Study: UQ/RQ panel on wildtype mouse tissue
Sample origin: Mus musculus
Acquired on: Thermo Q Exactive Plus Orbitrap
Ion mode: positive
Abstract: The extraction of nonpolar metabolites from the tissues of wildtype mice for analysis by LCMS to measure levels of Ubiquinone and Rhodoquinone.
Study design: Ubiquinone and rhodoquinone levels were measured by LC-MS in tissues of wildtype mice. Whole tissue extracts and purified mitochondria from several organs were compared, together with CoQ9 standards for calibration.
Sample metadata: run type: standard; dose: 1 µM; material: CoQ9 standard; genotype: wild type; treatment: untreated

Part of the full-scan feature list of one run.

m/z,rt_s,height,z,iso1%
791.560,356,2.1e4,-,-
965.717,356,2.0e4,-,-
631.481,356,2.0e4,-,-
890.790,356,1.8e4,-,-
707.482,356,1.7e4,-,-
743.570,356,1.6e4,-,-
845.621,356,1.6e4,-,-
976.764,356,1.6e4,-,-
856.653,357,2.3e4,-,-
969.720,357,2.0e4,-,-
846.627,357,1.7e4,-,-
771.647,357,3.3e4,1,57
839.673,357,3.0e4,-,-
950.680,357,2.8e4,-,-
675.498,357,2.2e4,-,-
853.612,357,2.2e4,-,-
803.608,357,1.9e4,-,-
838.625,357,1.7e4,-,-
746.558,357,1.7e4,-,-
926.716,358,2.6e4,-,-
810.571,359,1.7e4,-,-
728.470,361,1.6e4,-,-
902.724,362,2.6e4,-,-
851.585,362,1.9e4,-,-
642.501,362,1.6e4,-,-
945.712,362,3.5e4,-,-
785.570,362,3.5e4,-,-
837.600,362,3.4e4,-,-
858.670,362,2.9e4,-,-
944.723,362,2.8e4,-,-
642.366,362,2.8e4,-,-
950.690,362,2.8e4,-,-
825.581,362,2.6e4,-,-
792.584,362,2.4e4,-,-
791.548,362,2.4e4,-,-
833.599,362,2.3e4,1,51
764.213,362,2.2e4,-,-
604.621,362,2.2e4,-,-
675.507,362,2.2e4,-,-
847.632,362,2.1e4,-,-
967.692,362,2.1e4,-,-
672.525,362,2.1e4,-,-
773.447,362,2.1e4,1,44
611.346,362,2.1e4,1,28
721.497,362,2.1e4,-,-
796.544,362,1.9e4,-,-
653.471,362,1.8e4,-,-
714.450,362,1.8e4,-,-
707.484,362,1.8e4,-,-
650.436,362,1.7e4,-,-
836.590,362,1.7e4,-,-
817.595,362,1.7e4,-,-
767.536,362,1.7e4,-,-
631.629,362,1.6e4,-,-
622.430,362,1.6e4,-,-
772.624,362,1.5e4,-,-
792.596,363,2.3e4,-,-
769.593,363,2.0e4,-,-
661.446,363,1.8e4,-,-
755.574,363,1.7e4,-,-
645.459,363,2.8e4,-,-
928.707,363,2.7e4,-,-
783.153,364,3.2e4,-,-
930.667,364,2.9e4,-,-
955.734,364,2.2e4,-,-
789.618,364,1.9e4,-,-
759.582,364,1.8e4,-,-
691.493,364,1.7e4,1,69
608.579,364,1.7e4,-,-
880.756,364,1.6e4,-,-
747.536,364,1.5e4,-,-
743.560,364,1.5e4,-,-
686.545,364,1.5e4,-,-
672.535,365,2.2e4,-,-
649.444,365,3.5e4,-,-
856.648,365,3.0e4,-,-
902.709,365,2.9e4,-,-
942.718,365,2.9e4,-,-
859.681,365,2.7e4,-,-
967.706,365,2.6e4,-,-
774.572,365,2.5e4,-,-
769.605,365,2.3e4,-,-
795.596,365,2.2e4,-,-
800.589,365,1.8e4,-,-
831.621,365,1.8e4,-,-
735.522,365,1.7e4,-,-
820.603,365,1.6e4,-,-
847.619,365,1.6e4,-,-
604.607,365,1.6e4,-,-
643.444,365,1.5e4,-,-
835.589,366,2.7e4,-,-
880.622,366,2.3e4,-,-
829.610,366,2.0e4,-,-
773.427,366,2.0e4,-,-
803.595,366,1.7e4,-,-
731.549,366,1.6e4,-,-
850.719,366,1.6e4,-,-
962.715,366,1.5e4,-,-
812.611,366,1.8e4,-,-
674.491,366,1.5e4,-,-
666.608,367,3.3e4,-,-
888.785,367,2.8e4,-,-
926.708,368,3.4e4,-,-
814.630,368,2.7e4,-,-
635.454,368,2.6e4,-,-
626.579,368,2.6e4,-,-
766.525,368,2.5e4,-,-
693.471,368,2.3e4,-,-
770.611,368,2.2e4,-,-
838.622,368,1.7e4,-,-
850.733,368,1.6e4,-,-
789.599,368,1.6e4,-,-
878.762,368,1.5e4,-,-
836.596,368,1.5e4,-,-
696.652,370,1.6e4,-,-
835.581,371,2.1e4,-,-
823.577,371,1.9e4,-,-
747.536,372,1.5e4,-,-
636.592,373,3.3e4,-,-
842.699,373,3.1e4,-,-
673.484,373,2.7e4,-,-
877.755,373,2.6e4,-,-
961.722,373,2.6e4,1,66
861.618,373,2.3e4,-,-
757.592,373,2.2e4,-,-
789.615,373,2.1e4,-,-
767.545,373,2.1e4,-,-
902.722,373,1.9e4,-,-
614.488,373,1.8e4,-,-
702.532,373,1.7e4,-,-
853.602,373,1.7e4,-,-
624.592,373,1.6e4,-,-
650.439,373,1.6e4,-,-
642.599,373,1.6e4,-,-
660.502,373,1.5e4,-,-
903.672,374,3.0e4,1,76
793.579,374,2.5e4,-,-
774.580,374,2.4e4,-,-
659.529,374,2.3e4,-,-
732.550,374,2.2e4,-,-
675.508,374,2.1e4,-,-
829.624,374,1.7e4,-,-
900.687,374,1.6e4,-,-
737.539,376,2.5e4,-,-
845.611,376,1.9e4,-,-
733.543,376,1.7e4,-,-
888.783,376,2.9e4,-,-
952.713,376,2.7e4,-,-
963.721,376,2.5e4,-,-
809.567,376,2.2e4,-,-
971.731,376,2.2e4,1,75
795.549,376,2.1e4,-,-
810.570,376,2.0e4,-,-
753.509,376,1.7e4,-,-
844.717,376,1.6e4,-,-
785.574,377,3.5e4,-,-
654.607,377,2.8e4,-,-
901.678,377,2.7e4,-,-
737.545,377,2.6e4,-,-
631.471,377,2.3e4,-,-
946.732,377,2.3e4,-,-
776.575,377,2.0e4,-,-
900.782,377,1.9e4,-,-
836.580,377,1.6e4,-,-
828.629,377,1.5e4,-,-
903.644,378,3.3e4,-,-
679.474,378,3.0e4,-,-
600.471,378,2.4e4,-,-
838.607,378,2.4e4,-,-
786.594,378,2.4e4,-,-
965.714,378,2.3e4,-,-
728.468,378,2.2e4,-,-
699.392,378,2.2e4,-,-
707.478,378,1.8e4,-,-
767.534,378,1.6e4,-,-
817.467,378,1.6e4,-,-
962.718,378,1.5e4,-,-
682.496,378,1.5e4,-,-
677.476,378,2.9e4,-,-
661.445,378,1.9e4,-,-
796.545,378,1.5e4,-,-
830.628,378,1.5e4,-,-
660.497,379,1.9e4,-,-
682.489,379,1.5e4,-,-
621.443,379,3.4e4,-,-
838.622,379,1.7e4,-,-
748.549,379,1.5e4,-,-
942.718,380,2.7e4,-,-
853.606,380,2.4e4,-,-
856.650,380,2.4e4,-,-
814.634,380,2.4e4,1,82
851.605,380,2.2e4,-,-
825.585,380,2.2e4,-,-
847.625,380,2.1e4,-,-
770.614,380,2.1e4,-,-
721.500,380,2.1e4,-,-
803.593,380,2.0e4,-,-
900.665,380,2.0e4,-,-
759.566,380,1.9e4,-,-
973.742,380,1.6e4,-,-
611.355,380,1.6e4,1,40
749.537,380,1.5e4,-,-
767.565,380,1.5e4,-,-
788.607,381,2.3e4,-,-
635.451,381,1.9e4,-,-
970.738,381,1.9e4,-,-
969.725,381,1.8e4,-,-
750.518,381,1.6e4,-,-
781.581,381,1.5e4,-,-
635.461,382,2.3e4,-,-
947.699,382,3.4e4,-,-
967.709,382,3.1e4,-,-
788.597,382,3.0e4,1,48
783.597,382,3.0e4,1,61
837.593,382,3.0e4,-,-
950.675,382,2.7e4,-,-
859.683,382,2.7e4,-,-
825.600,382,2.5e4,-,-
645.454,382,2.5e4,1,45
757.591,382,2.3e4,-,-
802.601,382,2.3e4,-,-
815.628,382,2.3e4,-,-
682.642,382,2.3e4,-,-
648.475,382,2.3e4,-,-
901.664,382,2.2e4,-,-
971.739,382,2.2e4,-,-
803.606,382,2.0e4,-,-
675.505,382,2.0e4,-,-
666.459,382,1.7e4,-,-
761.581,382,1.6e4,-,-
655.605,382,1.6e4,-,-
880.754,382,1.5e4,-,-
614.480,382,1.5e4,-,-
649.451,383,2.9e4,-,-
737.536,383,2.8e4,-,-
644.502,383,2.7e4,-,-
677.483,384,2.6e4,-,-
970.721,384,1.7e4,-,-
862.767,384,1.5e4,-,-
603.446,385,1.6e4,-,-
619.435,386,3.1e4,-,-
679.478,386,3.0e4,-,-
962.728,386,1.6e4,-,-
813.602,386,3.5e4,-,-
626.588,386,2.1e4,-,-
825.587,386,2.0e4,-,-
845.624,386,1.9e4,-,-
757.468,386,1.8e4,-,-
773.447,386,1.8e4,1,38
904.762,387,1.9e4,-,-
751.525,387,1.7e4,-,-
947.700,388,2.8e4,-,-
769.596,388,2.2e4,-,-
874.805,388,2.1e4,-,-
828.629,388,1.5e4,-,-
855.633,389,2.7e4,-,-
677.474,389,2.6e4,-,-
827.606,389,2.3e4,-,-
776.577,389,1.8e4,-,-
746.556,389,1.5e4,-,-
614.482,389,1.7e4,-,-
901.682,390,2.4e4,-,-
878.753,390,2.2e4,-,-
877.742,390,2.1e4,-,-
955.721,390,2.1e4,1,77
851.607,390,1.6e4,-,-
619.442,390,3.0e4,-,-
888.750,390,2.6e4,-,-
859.684,390,2.5e4,-,-
957.705,390,2.5e4,-,-
864.643,390,2.4e4,-,-
967.693,390,2.3e4,-,-
781.606,390,2.1e4,-,-
825.575,390,2.0e4,-,-
788.897,390,1.9e4,1,56
689.519,390,1.7e4,1,64
691.499,390,1.7e4,-,-
816.653,390,1.6e4,-,-
789.591,390,1.6e4,-,-
705.510,390,1.6e4,-,-
836.595,390,1.6e4,-,-
971.721,390,1.6e4,-,-
890.788,391,2.0e4,-,-
751.526,391,1.8e4,-,-
767.546,391,1.7e4,-,-
874.783,391,1.7e4,-,-
761.573,391,1.7e4,-,-
963.719,392,2.3e4,-,-
851.737,392,1.9e4,-,-
731.550,392,1.8e4,-,-
694.636,395,3.2e4,-,-
737.546,395,2.6e4,-,-
650.444,395,1.7e4,-,-
710.509,395,1.7e4,-,-
637.601,395,1.6e4,-,-
748.558,395,1.5e4,-,-
952.711,395,3.0e4,-,-
950.688,395,2.7e4,-,-
967.689,395,2.1e4,-,-
757.582,395,2.0e4,-,-
862.766,395,1.5e4,-,-
747.550,396,1.5e4,-,-
903.671,397,3.5e4,1,57
888.771,397,2.7e4,-,-
838.618,397,2.3e4,-,-
849.614,397,2.1e4,-,-
651.452,397,2.0e4,-,-
683.637,397,1.7e4,-,-
653.477,397,1.7e4,-,-
810.550,397,2.3e4,-,-
853.721,397,1.6e4,-,-
624.597,398,2.5e4,-,-
670.625,399,3.3e4,-,-
710.513,399,1.6e4,-,-
665.631,400,2.9e4,-,-
902.716,400,2.8e4,-,-
828.614,400,1.8e4,-,-
792.592,400,1.8e4,-,-
633.440,400,1.7e4,-,-
844.706,400,1.7e4,-,-
960.725,400,1.5e4,-,-
614.486,400,1.9e4,-,-
731.545,401,2.0e4,-,-
901.673,402,2.9e4,-,-
942.713,402,2.8e4,-,-
789.602,402,2.1e4,-,-
659.514,402,1.8e4,-,-
928.701,402,2.9e4,-,-
786.587,402,2.4e4,-,-
904.758,402,2.2e4,-,-
962.730,402,2.0e4,-,-
716.553,402,1.9e4,1,65
791.558,402,1.9e4,-,-
975.755,402,1.7e4,-,-
707.485,402,1.5e4,-,-
967.708,403,3.2e4,1,45
827.591,403,2.7e4,-,-
604.610,403,2.4e4,-,-
732.545,403,2.2e4,-,-
861.616,403,2.2e4,-,-
833.602,403,2.1e4,1,57
755.572,403,2.0e4,1,70
721.497,403,1.9e4,-,-
661.444,403,1.8e4,-,-
730.721,403,1.8e4,-,-
674.500,403,1.7e4,-,-
624.604,403,1.6e4,-,-
777.571,403,1.6e4,-,-
772.603,403,1.5e4,-,-
819.597,403,3.5e4,1,47
944.720,403,3.4e4,-,-
679.481,403,3.0e4,-,-
645.446,403,3.0e4,-,-
955.718,403,2.9e4,-,-
954.735,403,2.9e4,-,-
843.723,403,2.9e4,-,-
825.587,403,2.8e4,-,-
965.716,403,2.7e4,1,42
793.575,403,2.7e4,-,-
814.648,403,2.7e4,-,-
800.576,403,2.6e4,-,-
693.469,403,2.4e4,1,42
850.731,403,2.4e4,-,-
631.563,403,2.3e4,-,-
815.637,403,2.1e4,-,-
877.628,403,2.1e4,-,-
691.503,403,2.1e4,-,-
971.730,403,2.1e4,-,-
656.505,403,2.0e4,-,-
853.614,403,1.9e4,-,-
960.708,403,1.9e4,-,-
853.735,403,1.8e4,-,-
900.784,403,1.8e4,-,-
714.446,403,1.8e4,-,-
743.570,403,1.7e4,-,-
807.605,403,1.6e4,-,-
781.593,404,2.2e4,-,-
635.460,404,2.1e4,-,-
675.494,405,2.4e4,-,-
957.699,405,2.2e4,-,-
699.408,405,1.9e4,-,-
750.516,405,1.9e4,-,-
784.601,405,1.5e4,-,-
858.668,405,3.5e4,-,-
752.508,405,3.0e4,-,-
952.705,405,3.0e4,-,-
677.479,405,2.9e4,-,-
946.729,405,2.6e4,-,-
759.571,405,2.6e4,-,-
675.508,405,2.3e4,-,-
611.350,405,1.9e4,-,-
761.581,405,1.9e4,-,-
766.762,405,1.8e4,-,-
958.723,405,1.7e4,-,-
748.549,405,1.7e4,-,-
963.723,406,3.5e4,1,42
683.431,406,3.4e4,-,-
671.473,406,3.2e4,-,-
942.715,406,3.2e4,-,-
902.705,406,2.9e4,-,-
